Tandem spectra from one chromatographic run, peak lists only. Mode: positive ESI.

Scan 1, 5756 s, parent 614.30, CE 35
227.24; 137 | 279.24; 204 | 307.28; 347 | 331.54; 174 | 409.47; 135 | 411.27; 148 | 415.25; 281 | 427.35; 186 | 503.55; 109 | 509.45; 134 | 525.50; 109 | 564.18; 132 | 567.74; 239 | 578.79; 161 | 579.58; 146 | 595.55; 474 | 596.60; 591 | 597.49; 1000

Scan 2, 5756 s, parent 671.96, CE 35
255.04; 96 | 265.22; 270 | 341.13; 99 | 369.52; 114 | 379.39; 101 | 449.62; 81 | 503.18; 132 | 557.56; 70 | 567.38; 272 | 578.32; 81 | 622.78; 128 | 624.84; 94 | 625.65; 267 | 629.58; 81 | 635.56; 103 | 653.49; 1000 | 654.43; 73 | 655.04; 116

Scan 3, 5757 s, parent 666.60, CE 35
311.31; 146 | 338.92; 185 | 401.31; 105 | 419.31; 105 | 422.13; 158 | 491.47; 83 | 515.20; 110 | 535.21; 170 | 553.13; 120 | 569.99; 84 | 577.54; 199 | 581.47; 103 | 606.96; 158 | 631.46; 242 | 634.10; 85 | 637.51; 123 | 649.47; 1000 | 650.68; 174

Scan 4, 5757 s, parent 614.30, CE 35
191.30; 178 | 218.14; 280 | 267.17; 198 | 279.13; 192 | 307.03; 518 | 330.01; 284 | 373.38; 208 | 411.10; 374 | 491.11; 185 | 500.51; 278 | 529.59; 211 | 568.24; 463 | 577.70; 354 | 578.47; 299 | 595.51; 807 | 596.29; 378 | 597.36; 1000 | 614.00; 179

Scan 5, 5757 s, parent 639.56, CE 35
333.30; 114 | 342.53; 102 | 371.28; 88 | 387.05; 158 | 388.53; 254 | 389.37; 303 | 390.31; 223 | 391.25; 156 | 406.79; 583 | 408.09; 135 | 411.43; 105 | 555.35; 85 | 605.61; 117 | 611.52; 240 | 612.59; 197 | 621.47; 380 | 622.49; 1000 | 623.63; 190

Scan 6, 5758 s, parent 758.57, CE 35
352.30; 239 | 364.24; 324 | 379.37; 429 | 461.76; 187 | 499.62; 288 | 503.53; 194 | 543.54; 213 | 547.49; 181 | 586.80; 253 | 649.66; 319 | 656.47; 252 | 678.75; 221 | 699.55; 187 | 702.30; 368 | 712.60; 487 | 717.19; 403 | 722.81; 414 | 740.38; 1000

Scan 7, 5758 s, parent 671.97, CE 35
276.82; 119 | 301.38; 128 | 347.17; 70 | 348.41; 180 | 368.13; 82 | 417.34; 72 | 419.20; 82 | 493.06; 83 | 500.44; 83 | 521.86; 83 | 604.96; 90 | 618.56; 138 | 625.56; 92 | 626.62; 165 | 636.18; 171 | 645.35; 70 | 653.49; 1000 | 655.24; 438

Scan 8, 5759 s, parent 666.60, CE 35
347.50; 143 | 361.38; 152 | 363.25; 191 | 386.22; 165 | 447.17; 146 | 463.42; 168 | 475.30; 262 | 525.33; 212 | 549.65; 144 | 573.40; 222 | 579.23; 202 | 593.58; 166 | 606.97; 197 | 609.52; 158 | 621.44; 194 | 625.37; 185 | 649.43; 1000 | 650.39; 200

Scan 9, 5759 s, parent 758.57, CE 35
275.23; 221 | 358.33; 300 | 404.19; 244 | 490.47; 261 | 498.13; 351 | 579.18; 339 | 601.13; 229 | 669.66; 415 | 683.71; 340 | 684.40; 287 | 685.52; 534 | 688.76; 276 | 691.73; 250 | 699.37; 358 | 722.32; 284 | 739.64; 327 | 740.49; 1000 | 741.66; 425

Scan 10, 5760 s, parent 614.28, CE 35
275.01; 119 | 307.48; 519 | 353.39; 116 | 426.16; 122 | 428.29; 139 | 433.53; 106 | 437.25; 135 | 441.43; 208 | 456.47; 110 | 547.29; 269 | 551.56; 123 | 565.48; 125 | 568.09; 210 | 577.05; 124 | 578.53; 374 | 595.62; 135 | 596.50; 382 | 597.23; 1000

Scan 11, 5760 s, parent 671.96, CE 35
265.40; 209 | 271.92; 98 | 281.06; 91 | 301.34; 99 | 353.14; 153 | 417.20; 136 | 419.35; 169 | 471.14; 110 | 503.06; 216 | 584.80; 133 | 597.44; 95 | 611.49; 139 | 625.35; 157 | 626.01; 138 | 629.87; 96 | 636.42; 153 | 653.44; 1000 | 654.46; 145

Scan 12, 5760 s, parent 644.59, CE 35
303.13; 188 | 317.01; 117 | 335.49; 528 | 336.28; 354 | 373.18; 122 | 400.53; 124 | 451.28; 128 | 459.38; 1000 | 466.96; 185 | 524.45; 130 | 557.02; 137 | 577.31; 248 | 606.19; 121 | 608.01; 126 | 609.08; 339 | 625.81; 132 | 626.94; 750 | 644.97; 149

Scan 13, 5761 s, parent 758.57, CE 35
292.30; 381 | 337.58; 297 | 367.60; 259 | 384.28; 282 | 485.78; 253 | 496.55; 702 | 508.78; 292 | 594.18; 1000 | 596.60; 315 | 608.41; 263 | 690.45; 262 | 699.79; 408 | 701.51; 547 | 706.52; 300 | 713.38; 249 | 720.66; 316 | 739.81; 655 | 740.84; 617

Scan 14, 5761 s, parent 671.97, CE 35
217.01; 66 | 339.07; 82 | 417.35; 117 | 419.40; 203 | 449.51; 129 | 462.12; 75 | 503.04; 98 | 573.53; 67 | 577.36; 63 | 585.77; 68 | 618.37; 92 | 619.99; 63 | 625.82; 168 | 626.75; 81 | 641.77; 68 | 653.37; 1000 | 655.20; 179 | 656.83; 81

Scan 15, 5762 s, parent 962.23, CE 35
459.14; 601 | 461.12; 720 | 503.49; 794 | 517.45; 1000 | 673.50; 634 | 697.17; 696 | 711.47; 691 | 768.35; 927 | 771.47; 705 | 809.64; 853 | 847.66; 713 | 857.61; 985 | 875.59; 773 | 880.31; 924 | 915.52; 763 | 926.88; 823 | 946.62; 837 | 953.70; 704

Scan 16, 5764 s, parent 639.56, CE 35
220.13; 342 | 333.36; 331 | 335.32; 498 | 339.34; 294 | 371.09; 261 | 389.30; 414 | 390.26; 444 | 391.21; 670 | 407.76; 482 | 506.97; 402 | 547.08; 266 | 595.38; 304 | 597.48; 266 | 612.59; 391 | 613.62; 292 | 622.69; 484 | 623.52; 1000 | 624.37; 400

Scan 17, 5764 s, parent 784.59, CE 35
349.35; 286 | 375.39; 220 | 419.25; 138 | 451.43; 222 | 463.33; 214 | 495.66; 159 | 506.68; 155 | 561.30; 176 | 565.26; 208 | 596.35; 388 | 609.50; 190 | 714.11; 257 | 725.27; 148 | 728.95; 209 | 738.07; 175 | 749.90; 317 | 767.02; 421 | 767.62; 1000

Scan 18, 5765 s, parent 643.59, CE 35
325.30; 112 | 327.04; 109 | 335.65; 365 | 336.42; 242 | 337.33; 176 | 339.13; 131 | 365.29; 163 | 388.46; 133 | 415.23; 99 | 459.25; 1000 | 493.52; 130 | 577.21; 103 | 582.86; 259 | 588.56; 100 | 616.06; 107 | 626.46; 486 | 627.24; 304 | 643.75; 238

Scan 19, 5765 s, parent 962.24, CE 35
433.53; 235 | 480.58; 158 | 493.09; 169 | 543.29; 281 | 630.35; 302 | 643.45; 158 | 649.78; 364 | 653.74; 182 | 671.76; 335 | 707.33; 170 | 733.26; 331 | 795.79; 240 | 803.48; 143 | 828.79; 325 | 858.57; 133 | 887.51; 1000 | 913.73; 296 | 943.70; 173

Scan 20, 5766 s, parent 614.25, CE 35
281.43; 103 | 295.21; 134 | 309.16; 168 | 333.37; 109 | 351.15; 106 | 369.18; 104 | 380.99; 102 | 415.02; 196 | 442.01; 112 | 539.27; 181 | 547.42; 162 | 567.61; 118 | 568.68; 178 | 575.60; 101 | 578.44; 136 | 582.93; 160 | 595.57; 477 | 597.14; 1000

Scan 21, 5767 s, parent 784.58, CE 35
309.32; 484 | 357.21; 568 | 477.43; 995 | 493.51; 466 | 585.53; 389 | 597.06; 354 | 694.94; 384 | 698.18; 704 | 731.69; 643 | 736.45; 1000 | 738.84; 502 | 739.48; 944 | 740.68; 437 | 747.10; 400 | 749.73; 474 | 753.46; 561 | 767.71; 799 | 768.91; 721

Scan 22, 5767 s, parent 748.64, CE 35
265.29; 47 | 346.30; 68 | 421.00; 60 | 426.87; 51 | 469.28; 1000 | 521.23; 439 | 606.87; 49 | 608.72; 73 | 614.38; 98 | 634.12; 60 | 660.56; 115 | 679.35; 99 | 688.23; 50 | 688.97; 96 | 694.52; 83 | 702.84; 73 | 729.78; 143 | 730.60; 156

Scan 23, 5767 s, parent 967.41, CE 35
345.21; 615 | 361.16; 497 | 369.44; 270 | 473.42; 366 | 542.12; 333 | 604.54; 275 | 681.68; 226 | 692.85; 431 | 698.76; 325 | 703.62; 579 | 712.50; 242 | 749.59; 240 | 809.87; 467 | 825.01; 732 | 837.35; 315 | 850.45; 374 | 948.84; 1000 | 950.63; 904

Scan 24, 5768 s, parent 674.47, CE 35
255.03; 190 | 349.53; 215 | 379.40; 207 | 491.31; 192 | 503.39; 217 | 528.21; 223 | 537.77; 234 | 549.68; 202 | 572.62; 239 | 602.41; 373 | 616.51; 288 | 638.24; 237 | 639.09; 425 | 640.15; 186 | 646.94; 236 | 655.87; 211 | 656.70; 1000 | 657.33; 428

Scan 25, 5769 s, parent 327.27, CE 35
128.90; 34 | 129.97; 24 | 143.97; 26 | 213.14; 34 | 214.17; 59 | 228.25; 29 | 249.60; 38 | 250.24; 61 | 282.24; 94 | 292.32; 49 | 309.19; 68 | 310.21; 1000

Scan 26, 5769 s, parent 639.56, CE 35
333.54; 322 | 369.12; 395 | 371.43; 271 | 372.30; 310 | 388.44; 209 | 389.27; 647 | 390.31; 538 | 407.08; 353 | 407.93; 186 | 430.15; 133 | 431.05; 118 | 591.30; 218 | 605.34; 204 | 611.52; 109 | 612.67; 397 | 621.83; 899 | 622.56; 1000 | 623.29; 242

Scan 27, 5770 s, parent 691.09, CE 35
411.68; 475 | 437.31; 545 | 445.23; 687 | 469.16; 343 | 537.46; 414 | 574.44; 332 | 575.49; 544 | 597.23; 379 | 613.71; 610 | 627.51; 358 | 628.59; 383 | 631.50; 789 | 641.49; 345 | 654.56; 408 | 655.42; 413 | 662.45; 335 | 672.55; 1000 | 673.40; 552

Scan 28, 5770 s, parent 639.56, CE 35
333.31; 567 | 335.43; 1000 | 349.28; 177 | 387.17; 221 | 390.57; 220 | 391.41; 325 | 407.68; 247 | 421.40; 212 | 423.21; 243 | 430.95; 185 | 450.79; 272 | 454.61; 188 | 507.61; 212 | 605.28; 262 | 618.16; 297 | 622.49; 443 | 623.46; 750 | 624.31; 559

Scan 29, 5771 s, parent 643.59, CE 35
253.37; 134 | 265.28; 183 | 284.39; 129 | 307.49; 188 | 335.40; 1000 | 336.45; 145 | 411.46; 148 | 439.41; 139 | 452.19; 121 | 536.20; 150 | 585.84; 276 | 586.81; 142 | 589.31; 129 | 593.47; 117 | 607.22; 304 | 625.58; 983 | 626.64; 288 | 643.45; 634

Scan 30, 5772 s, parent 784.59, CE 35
253.03; 277 | 309.52; 258 | 400.43; 308 | 432.01; 349 | 484.18; 232 | 500.98; 274 | 503.20; 247 | 594.11; 256 | 629.97; 307 | 638.87; 256 | 682.24; 356 | 715.20; 257 | 724.86; 261 | 725.51; 365 | 750.51; 312 | 765.62; 471 | 766.69; 1000 | 767.60; 481

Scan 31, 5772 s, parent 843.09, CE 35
321.40; 379 | 335.12; 452 | 467.43; 532 | 512.28; 509 | 543.17; 415 | 606.95; 1000 | 682.04; 732 | 713.67; 367 | 758.76; 505 | 764.48; 469 | 767.52; 425 | 769.58; 688 | 780.52; 823 | 784.75; 897 | 796.59; 777 | 811.37; 482 | 824.77; 417 | 825.42; 474

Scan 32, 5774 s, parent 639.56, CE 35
203.21; 49 | 205.04; 55 | 249.41; 48 | 369.19; 113 | 371.27; 173 | 373.16; 59 | 387.08; 469 | 389.25; 1000 | 391.33; 60 | 404.57; 57 | 406.76; 303 | 429.99; 86 | 449.22; 67 | 513.39; 57 | 593.65; 50 | 611.50; 133 | 620.84; 96 | 621.51; 860

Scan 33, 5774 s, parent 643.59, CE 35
193.00; 72 | 207.82; 89 | 308.30; 75 | 335.46; 1000 | 336.68; 144 | 397.34; 81 | 409.23; 175 | 414.32; 89 | 455.25; 73 | 518.38; 137 | 529.82; 74 | 543.55; 68 | 557.20; 110 | 583.36; 77 | 597.74; 153 | 607.52; 98 | 625.36; 553 | 643.69; 323

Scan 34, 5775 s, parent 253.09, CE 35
94.97; 52 | 108.93; 66 | 123.02; 80 | 128.87; 80 | 141.01; 59 | 150.92; 1000 | 151.98; 52 | 174.94; 76 | 179.03; 72 | 194.95; 46 | 197.13; 100 | 207.08; 132 | 211.30; 74 | 217.16; 52 | 225.16; 251 | 235.17; 473 | 238.05; 263 | 253.11; 705

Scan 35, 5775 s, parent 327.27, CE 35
96.81; 21 | 110.95; 20 | 128.91; 35 | 130.00; 25 | 143.01; 23 | 155.24; 26 | 199.88; 23 | 213.03; 21 | 214.05; 39 | 228.16; 34 | 249.30; 35 | 250.18; 78 | 282.16; 75 | 292.28; 38 | 296.90; 22 | 309.37; 116 | 310.24; 1000

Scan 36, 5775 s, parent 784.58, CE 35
232.28; 272 | 368.48; 329 | 417.74; 297 | 460.28; 200 | 493.48; 334 | 495.73; 195 | 500.77; 289 | 520.61; 354 | 527.10; 353 | 543.24; 232 | 564.47; 453 | 630.51; 217 | 654.38; 281 | 670.42; 368 | 697.41; 219 | 699.57; 230 | 710.34; 379 | 766.49; 1000

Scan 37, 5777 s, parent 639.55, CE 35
219.21; 66 | 233.10; 69 | 336.67; 69 | 369.29; 91 | 371.30; 239 | 387.22; 261 | 389.29; 1000 | 390.33; 82 | 406.82; 330 | 433.08; 52 | 551.02; 59 | 562.97; 54 | 578.78; 64 | 593.48; 58 | 604.59; 69 | 611.55; 351 | 619.27; 65 | 621.41; 822

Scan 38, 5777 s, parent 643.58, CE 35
267.14; 63 | 309.95; 75 | 335.49; 1000 | 336.51; 244 | 363.45; 65 | 393.37; 68 | 406.48; 65 | 525.51; 89 | 545.54; 62 | 555.79; 81 | 557.44; 83 | 562.50; 82 | 567.58; 67 | 583.69; 100 | 608.27; 102 | 612.12; 80 | 625.48; 443 | 643.63; 150

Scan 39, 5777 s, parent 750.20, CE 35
353.19; 329 | 403.06; 201 | 469.36; 1000 | 473.39; 186 | 493.17; 190 | 521.49; 459 | 522.48; 263 | 581.49; 193 | 649.29; 267 | 661.93; 339 | 675.64; 166 | 678.46; 195 | 687.28; 325 | 703.48; 275 | 704.96; 269 | 731.32; 601 | 731.93; 170 | 732.59; 301

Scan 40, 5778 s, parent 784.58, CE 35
319.44; 339 | 341.82; 226 | 439.81; 237 | 504.54; 281 | 522.47; 225 | 523.41; 574 | 529.59; 288 | 532.41; 258 | 560.48; 358 | 562.17; 226 | 604.77; 232 | 610.46; 281 | 680.31; 348 | 694.39; 283 | 697.28; 625 | 723.80; 408 | 755.61; 226 | 766.12; 1000

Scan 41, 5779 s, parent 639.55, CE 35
249.35; 80 | 253.18; 78 | 359.04; 110 | 369.27; 234 | 371.23; 222 | 387.25; 401 | 389.35; 768 | 390.57; 66 | 395.25; 73 | 405.35; 68 | 406.89; 443 | 425.61; 66 | 467.36; 75 | 547.69; 86 | 551.52; 108 | 553.58; 89 | 611.53; 372 | 621.44; 1000

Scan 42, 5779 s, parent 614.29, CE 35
229.14; 87 | 241.27; 89 | 254.99; 120 | 283.37; 104 | 307.40; 176 | 309.00; 104 | 337.33; 206 | 371.17; 141 | 381.06; 93 | 410.07; 119 | 452.42; 92 | 462.98; 129 | 470.46; 155 | 514.60; 113 | 567.60; 372 | 568.41; 146 | 596.43; 151 | 597.48; 1000

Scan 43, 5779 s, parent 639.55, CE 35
283.29; 106 | 333.42; 209 | 370.27; 147 | 371.34; 419 | 387.28; 314 | 388.34; 210 | 389.27; 426 | 390.39; 788 | 406.19; 108 | 406.94; 311 | 407.89; 300 | 509.78; 105 | 536.27; 98 | 573.20; 89 | 605.31; 169 | 621.37; 375 | 622.53; 1000 | 623.54; 241

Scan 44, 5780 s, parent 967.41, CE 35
321.95; 205 | 409.47; 238 | 533.46; 171 | 535.12; 219 | 560.17; 277 | 639.46; 176 | 660.38; 176 | 711.79; 328 | 733.66; 204 | 822.31; 216 | 823.00; 559 | 834.52; 279 | 847.54; 323 | 891.37; 286 | 921.65; 253 | 934.80; 562 | 948.93; 1000 | 949.77; 497

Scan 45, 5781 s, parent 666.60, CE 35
210.91; 447 | 320.40; 334 | 446.61; 425 | 466.32; 370 | 537.02; 411 | 549.98; 406 | 561.25; 548 | 566.41; 522 | 572.99; 391 | 608.47; 538 | 621.10; 626 | 622.13; 538 | 630.78; 1000 | 631.57; 930 | 643.47; 780 | 647.79; 740 | 648.89; 935 | 650.49; 346

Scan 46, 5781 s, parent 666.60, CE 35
291.25; 206 | 295.16; 253 | 331.30; 165 | 343.37; 154 | 385.04; 155 | 424.01; 164 | 499.41; 152 | 535.56; 156 | 565.62; 233 | 579.27; 154 | 582.56; 154 | 592.49; 187 | 593.35; 413 | 609.40; 172 | 625.87; 188 | 633.44; 157 | 649.48; 1000 | 650.72; 387

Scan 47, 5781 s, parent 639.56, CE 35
205.12; 77 | 283.30; 89 | 333.30; 289 | 369.33; 86 | 370.96; 228 | 371.78; 249 | 387.27; 107 | 388.30; 142 | 389.23; 443 | 390.46; 479 | 406.84; 137 | 407.81; 334 | 605.10; 117 | 611.53; 245 | 612.69; 81 | 621.54; 325 | 622.61; 1000 | 623.59; 97

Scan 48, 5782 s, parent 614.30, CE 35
307.14; 318 | 310.98; 121 | 349.52; 149 | 365.36; 135 | 491.42; 124 | 509.33; 152 | 520.97; 115 | 547.44; 180 | 555.45; 125 | 565.36; 131 | 567.50; 399 | 578.29; 161 | 581.70; 260 | 583.42; 131 | 587.32; 354 | 595.40; 504 | 596.35; 897 | 597.32; 1000

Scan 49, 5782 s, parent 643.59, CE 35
211.28; 41 | 265.10; 88 | 335.42; 121 | 336.29; 87 | 353.15; 53 | 363.52; 54 | 371.30; 51 | 412.95; 46 | 415.46; 43 | 459.30; 1000 | 469.22; 44 | 559.16; 42 | 586.18; 63 | 598.43; 41 | 609.22; 111 | 626.43; 295 | 627.22; 118 | 643.69; 52

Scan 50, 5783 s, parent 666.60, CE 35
237.33; 143 | 307.20; 138 | 351.37; 187 | 385.39; 136 | 397.36; 139 | 415.54; 166 | 417.46; 231 | 457.61; 159 | 461.55; 165 | 479.88; 210 | 495.51; 167 | 513.54; 142 | 546.59; 191 | 593.30; 349 | 607.52; 380 | 621.43; 203 | 632.86; 145 | 649.65; 1000

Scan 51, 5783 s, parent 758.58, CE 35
263.50; 303 | 299.12; 325 | 329.20; 352 | 375.96; 366 | 388.26; 345 | 469.41; 1000 | 564.56; 271 | 613.46; 372 | 641.55; 832 | 646.39; 421 | 677.24; 345 | 682.76; 272 | 684.53; 310 | 687.65; 429 | 717.22; 406 | 722.48; 345 | 739.65; 569 | 740.89; 335

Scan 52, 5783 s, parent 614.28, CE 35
187.29; 204 | 245.34; 219 | 307.45; 709 | 333.69; 294 | 334.29; 199 | 367.54; 184 | 448.39; 188 | 468.30; 236 | 521.27; 271 | 528.78; 220 | 537.29; 271 | 567.96; 388 | 572.30; 231 | 573.25; 344 | 579.09; 285 | 595.55; 620 | 596.63; 579 | 597.38; 1000

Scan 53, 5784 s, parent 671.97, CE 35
265.11; 180 | 343.37; 91 | 349.21; 76 | 370.51; 70 | 415.51; 72 | 439.33; 81 | 465.21; 77 | 503.38; 135 | 527.62; 71 | 545.36; 68 | 567.73; 86 | 571.62; 73 | 599.14; 66 | 626.00; 87 | 628.26; 71 | 639.74; 65 | 653.44; 1000 | 654.80; 334

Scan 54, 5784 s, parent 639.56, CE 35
333.71; 141 | 336.74; 140 | 369.22; 237 | 370.35; 115 | 371.32; 286 | 372.45; 100 | 387.31; 295 | 388.41; 321 | 389.33; 434 | 390.27; 699 | 406.59; 257 | 407.72; 323 | 580.54; 103 | 611.61; 117 | 612.81; 207 | 621.42; 559 | 622.48; 1000 | 623.58; 263

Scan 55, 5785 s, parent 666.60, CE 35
311.45; 101 | 403.22; 121 | 417.38; 92 | 419.54; 105 | 467.25; 138 | 493.42; 216 | 503.13; 100 | 551.50; 108 | 573.72; 105 | 579.30; 224 | 593.55; 147 | 607.72; 148 | 609.46; 160 | 621.24; 121 | 630.72; 104 | 649.52; 1000 | 650.62; 104 | 651.54; 205

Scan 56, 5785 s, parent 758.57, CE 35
219.10; 287 | 239.28; 348 | 281.22; 265 | 292.11; 260 | 376.20; 337 | 426.33; 342 | 463.26; 360 | 496.71; 454 | 502.39; 390 | 590.54; 515 | 624.22; 383 | 659.41; 261 | 684.13; 516 | 685.26; 363 | 699.54; 279 | 701.69; 404 | 730.28; 445 | 740.43; 1000

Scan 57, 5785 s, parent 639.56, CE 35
203.02; 135 | 346.34; 150 | 371.47; 306 | 387.38; 353 | 388.29; 248 | 389.35; 668 | 390.35; 582 | 406.68; 245 | 407.38; 186 | 408.12; 243 | 590.54; 155 | 591.64; 155 | 603.55; 150 | 611.55; 249 | 612.49; 249 | 621.50; 774 | 622.57; 1000 | 623.67; 161

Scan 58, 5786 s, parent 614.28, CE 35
212.08; 210 | 269.11; 176 | 298.20; 177 | 307.35; 396 | 323.17; 259 | 333.51; 138 | 521.24; 146 | 547.17; 144 | 554.11; 361 | 561.40; 138 | 567.90; 198 | 568.75; 197 | 573.60; 161 | 577.70; 168 | 579.11; 198 | 595.40; 829 | 596.48; 461 | 597.39; 1000

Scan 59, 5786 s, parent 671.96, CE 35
264.43; 157 | 265.31; 113 | 285.25; 98 | 327.21; 126 | 339.25; 109 | 381.42; 122 | 417.38; 132 | 419.54; 204 | 425.21; 105 | 449.46; 147 | 525.31; 123 | 585.40; 135 | 597.01; 196 | 599.35; 99 | 625.72; 221 | 635.56; 163 | 653.48; 1000 | 655.31; 145

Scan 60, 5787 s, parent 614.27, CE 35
307.37; 1000 | 321.27; 278 | 327.33; 365 | 413.34; 315 | 415.08; 930 | 424.20; 271 | 429.23; 558 | 509.54; 323 | 539.34; 299 | 556.41; 515 | 567.59; 493 | 568.52; 277 | 572.32; 283 | 578.28; 281 | 587.52; 254 | 595.63; 611 | 596.45; 948 | 597.26; 908

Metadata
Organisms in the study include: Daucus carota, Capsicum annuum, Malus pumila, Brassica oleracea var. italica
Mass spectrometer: LTQ-FT (Thermo Fisher Scientific)
Run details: tissue: flesh of fruit; organism: Vitis sp.; isolate: KDRI2022_SE62_KP007
Title: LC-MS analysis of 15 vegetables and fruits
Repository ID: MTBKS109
